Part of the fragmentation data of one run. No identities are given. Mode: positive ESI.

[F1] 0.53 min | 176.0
'95.0': 100
'87.5': 37
'104.0': 34
'78.5': 32
'96.5': 30
'117.5': 29
'86.0': 23
'116.0': 18
'108.5': 14
'87.0': 11
'77.0': 8
'73.7': 6
'126.5': 6
'86.0': 5

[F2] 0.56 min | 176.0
'95.0': 100
'116.0': 36
'117.5': 25
'87.5': 25
'108.5': 24
'96.5': 24
'86.0': 21
'99.5': 19
'146.0': 15
'78.5': 13
'115.5': 12
'104.0': 10
'99.0': 9
'86.0': 8

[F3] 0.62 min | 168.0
'100.5': 100
'108.0': 96
'100.0': 61
'109.5': 48
'101.5': 25
'101.0': 25
'138.0': 23
'92.5': 22
'110.5': 19
'111.0': 18
'102.0': 16
'99.0': 15
'139.0': 13
'119.5': 12

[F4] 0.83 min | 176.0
'96.5': 100
'86.0': 73
'117.5': 73
'87.5': 68
'95.0': 48
'116.0': 45
'104.0': 40
'108.5': 38
'87.5': 24
'87.0': 20
'146.0': 20
'125.0': 19
'137.0': 13
'116.2': 10

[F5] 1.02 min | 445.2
'171.1': 100
'117.1': 87
'217.1': 80
'199.1': 50
'227.1': 48
'169.1': 39
'143.1': 38
'131.1': 35
'156.1': 31
'245.1': 30
'203.1': 30
'181.1': 28
'145.1': 24
'133.1': 22

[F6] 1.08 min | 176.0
'95.0': 100
'87.5': 50
'86.0': 37
'96.5': 36
'108.5': 36
'117.5': 32
'104.0': 28
'78.5': 22
'87.0': 20
'116.0': 18
'104.5': 12
'77.0': 12
'146.0': 11
'95.5': 9

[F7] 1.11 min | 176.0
'95.0': 100
'87.5': 61
'96.5': 59
'86.0': 39
'87.0': 38
'117.5': 35
'148.3': 22
'108.5': 20
'116.0': 15
'86.9': 12
'137.0': 12
'105.0': 11
'125.0': 11
'78.0': 10

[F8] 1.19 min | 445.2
'171.1': 100
'277.1': 46
'227.1': 40
'199.1': 39
'105.1': 37
'181.1': 36
'156.1': 35
'259.1': 32
'143.1': 31
'166.1': 30
'295.2': 29
'217.1': 29
'245.1': 25
'159.1': 23

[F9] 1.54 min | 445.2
'117.1': 100
'171.1': 72
'277.1': 66
'143.1': 63
'199.1': 60
'259.1': 56
'217.1': 51
'227.1': 46
'145.1': 42
'245.1': 38
'156.1': 36
'295.2': 36
'231.1': 32
'133.1': 29

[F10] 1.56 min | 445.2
'199.1': 100
'171.1': 88
'217.1': 67
'227.1': 63
'143.1': 62
'181.1': 42
'117.1': 41
'245.1': 29
'277.1': 29
'259.1': 28
'129.1': 22
'295.2': 21
'141.1': 19
'105.1': 18

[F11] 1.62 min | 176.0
'95.0': 100
'104.0': 75
'117.5': 66
'96.5': 45
'108.5': 37
'146.0': 37
'125.0': 29
'86.0': 27
'87.5': 17
'78.5': 15
'90.5': 14
'96.0': 12
'147.0': 9
'87.0': 9

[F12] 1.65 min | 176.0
'95.0': 100
'96.5': 34
'117.5': 30
'104.0': 30
'87.5': 27
'116.0': 26
'108.5': 24
'78.0': 18
'86.0': 17
'125.0': 16
'103.7': 16
'78.5': 13
'107.0': 9
'86.1': 9

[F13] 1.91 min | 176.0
'95.0': 100
'87.5': 52
'117.5': 52
'108.5': 35
'107.0': 35
'96.5': 33
'104.0': 25
'125.0': 14
'116.0': 12
'79.5': 12
'78.5': 11
'96.5': 10
'146.0': 9
'87.0': 9

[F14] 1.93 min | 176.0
'95.0': 100
'96.5': 56
'104.0': 52
'116.0': 40
'78.5': 32
'87.5': 32
'117.5': 21
'77.0': 18
'86.0': 18
'87.0': 17
'108.5': 17
'107.0': 9
'117.6': 7
'96.0': 7

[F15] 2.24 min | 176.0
'95.0': 100
'116.0': 63
'86.0': 61
'117.5': 52
'96.5': 49
'87.5': 42
'108.5': 40
'104.0': 33
'95.5': 19
'125.0': 11
'78.5': 11
'90.5': 9
'146.0': 9
'127.5': 7

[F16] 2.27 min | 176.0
'95.0': 100
'117.5': 49
'87.5': 48
'96.5': 34
'104.0': 34
'108.5': 24
'86.0': 22
'116.0': 15
'125.0': 14
'99.5': 14
'146.0': 12
'103.0': 12
'107.0': 8
'87.0': 7

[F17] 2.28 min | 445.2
'199.1': 100
'171.1': 98
'259.1': 75
'143.1': 74
'119.1': 58
'227.1': 51
'117.1': 51
'217.1': 41
'277.1': 30
'189.1': 30
'171.1': 30
'160.1': 26
'263.1': 24
'156.1': 24

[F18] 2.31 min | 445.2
'199.1': 100
'171.1': 52
'227.1': 50
'171.1': 35
'277.1': 34
'259.1': 26
'181.1': 26
'131.1': 24
'117.1': 23
'143.1': 23
'200.1': 20
'228.1': 20
'159.1': 19
'295.2': 18

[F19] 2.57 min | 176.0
'95.0': 100
'87.5': 45
'117.5': 42
'96.5': 38
'96.0': 37
'108.5': 26
'86.0': 25
'87.0': 20
'146.0': 19
'97.5': 16
'104.0': 15
'92.3': 14
'78.5': 12
'110.6': 10

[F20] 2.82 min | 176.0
'95.0': 100
'86.0': 45
'108.5': 33
'104.0': 30
'78.5': 29
'87.5': 27
'116.0': 22
'96.5': 17
'117.5': 13
'86.5': 12
'146.0': 11
'88.0': 9
'96.0': 8
'119.0': 8

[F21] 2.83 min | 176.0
'95.0': 100
'117.5': 43
'104.0': 37
'108.5': 33
'86.0': 31
'96.5': 31
'87.5': 28
'116.0': 26
'78.5': 20
'125.0': 13
'118.5': 12
'78.0': 8
'98.3': 7
'110.5': 7

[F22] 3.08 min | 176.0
'95.0': 100
'96.5': 32
'104.0': 23
'87.5': 23
'78.5': 22
'108.5': 21
'117.5': 20
'116.0': 19
'77.0': 13
'87.0': 11
'103.0': 10
'73.0': 9
'97.0': 9
'83.6': 7

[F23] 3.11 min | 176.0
'95.0': 100
'104.0': 64
'87.5': 53
'86.0': 27
'96.0': 25
'108.5': 21
'96.5': 21
'146.0': 15
'116.0': 15
'95.5': 12
'117.5': 11
'78.4': 9
'138.5': 6
'96.1': 5

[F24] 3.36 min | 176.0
'95.0': 100
'87.5': 51
'96.5': 51
'86.0': 42
'104.0': 41
'116.0': 30
'96.0': 24
'87.0': 21
'117.5': 21
'125.0': 16
'99.5': 15
'77.0': 14
'105.0': 11
'98.9': 11

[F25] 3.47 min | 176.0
'95.0': 100
'87.5': 75
'117.5': 48
'86.0': 37
'96.5': 30
'116.0': 24
'87.0': 19
'146.0': 17
'108.5': 13
'104.0': 12
'115.5': 11
'96.0': 11
'77.0': 10
'78.5': 9

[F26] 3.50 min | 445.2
'199.1': 100
'171.1': 78
'117.1': 40
'143.1': 39
'217.1': 34
'227.1': 28
'181.1': 27
'259.1': 23
'129.1': 17
'295.2': 16
'158.1': 15
'245.1': 14
'128.1': 14
'166.1': 14

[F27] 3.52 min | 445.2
'199.1': 100
'171.1': 84
'227.1': 71
'217.1': 68
'143.1': 63
'259.1': 46
'245.1': 44
'117.1': 41
'173.1': 38
'295.2': 36
'155.1': 34
'181.1': 33
'145.1': 32
'157.1': 32

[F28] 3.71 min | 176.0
'95.0': 100
'87.5': 47
'96.5': 42
'86.0': 38
'117.5': 26
'104.0': 24
'108.5': 23
'78.5': 20
'99.5': 12
'101.0': 12
'116.0': 11
'87.5': 9
'137.0': 9
'126.0': 8

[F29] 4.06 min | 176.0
'95.0': 100
'96.5': 45
'86.0': 35
'117.5': 34
'116.0': 33
'87.5': 29
'87.0': 25
'97.0': 20
'106.5': 16
'137.1': 14
'139.0': 13
'117.0': 11
'79.0': 11
'108.0': 10

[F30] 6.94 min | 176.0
'95.0': 100
'87.5': 59
'117.5': 47
'78.5': 28
'86.0': 22
'116.0': 17
'125.0': 15
'104.0': 14
'79.0': 13
'87.0': 13
'157.5': 12
'126.0': 10
'99.5': 9
'79.5': 9

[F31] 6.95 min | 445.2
'199.1': 100
'217.1': 59
'117.1': 57
'227.1': 49
'171.1': 44
'259.1': 18
'295.2': 18
'143.1': 17
'105.1': 16
'166.1': 16
'181.1': 16
'200.1': 15
'155.1': 15
'245.1': 15

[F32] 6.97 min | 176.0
'95.0': 100
'116.0': 54
'87.5': 52
'96.5': 29
'117.5': 26
'104.0': 16
'86.0': 14
'96.5': 13
'108.5': 12
'125.0': 11
'141.5': 10
'78.5': 9
'99.5': 9
'77.1': 9

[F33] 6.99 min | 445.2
'199.1': 100
'143.1': 42
'277.1': 35
'171.1': 31
'217.1': 21
'227.1': 21
'181.1': 21
'231.1': 20
'159.1': 18
'117.1': 17
'158.1': 17
'128.1': 15
'228.1': 15
'145.1': 15

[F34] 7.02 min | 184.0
'134.9': 100
'116.5': 67
'152.9': 57
'145.0': 51
'124.0': 49
'109.0': 44
'116.9': 41
'90.9': 34
'118.9': 32
'145.5': 29
'71.0': 29
'149.9': 23
'116.0': 22
'118.0': 21

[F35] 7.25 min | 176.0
'95.0': 100
'87.5': 67
'96.5': 54
'117.5': 46
'116.0': 35
'78.5': 29
'86.0': 26
'95.0': 22
'104.0': 22
'107.0': 18
'77.0': 17
'110.0': 16
'99.5': 15
'109.5': 9

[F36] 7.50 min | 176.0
'95.0': 100
'87.5': 68
'108.5': 51
'117.5': 43
'86.0': 41
'96.5': 37
'117.0': 26
'116.0': 25
'87.0': 19
'99.5': 16
'78.5': 15
'107.0': 9
'76.9': 9
'95.1': 9

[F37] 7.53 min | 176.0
'95.0': 100
'117.5': 79
'104.0': 74
'108.5': 53
'96.5': 52
'116.0': 45
'87.5': 36
'78.0': 33
'125.0': 30
'86.0': 26
'110.0': 21
'78.0': 18
'135.0': 15
'104.5': 14

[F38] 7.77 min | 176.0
'95.0': 100
'87.5': 94
'116.0': 70
'96.5': 48
'117.5': 38
'86.0': 29
'107.0': 26
'88.5': 23
'146.0': 23
'87.0': 20
'126.5': 20
'78.5': 15
'104.5': 15
'78.0': 12

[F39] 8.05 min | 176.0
'95.0': 100
'96.5': 64
'87.5': 34
'104.0': 33
'96.0': 28
'117.5': 27
'86.0': 23
'137.0': 20
'116.0': 18
'78.5': 17
'78.0': 17
'99.5': 15
'86.5': 13
'108.5': 12

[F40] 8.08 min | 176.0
'95.0': 100
'116.0': 65
'96.5': 58
'86.0': 43
'104.0': 37
'117.5': 35
'87.5': 33
'77.0': 32
'108.5': 27
'96.0': 22
'78.5': 20
'99.5': 14
'87.0': 10
'87.0': 10

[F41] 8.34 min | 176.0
'87.5': 100
'95.0': 93
'104.0': 63
'86.0': 61
'108.5': 53
'116.0': 40
'78.5': 36
'107.0': 32
'117.5': 31
'87.0': 30
'96.5': 30
'105.0': 20
'146.0': 16
'90.5': 11

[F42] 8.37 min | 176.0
'95.0': 100
'96.5': 66
'104.0': 53
'86.0': 38
'116.0': 32
'87.5': 25
'117.5': 24
'125.0': 24
'77.0': 21
'78.0': 21
'108.5': 19
'91.6': 13
'94.9': 9
'110.0': 9

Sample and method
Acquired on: Maxis II HD Bruker q-TOF
This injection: material: 2-(2-acetyl-3,5-dihydroxyphenyl)acetic acid; run type: standard
Data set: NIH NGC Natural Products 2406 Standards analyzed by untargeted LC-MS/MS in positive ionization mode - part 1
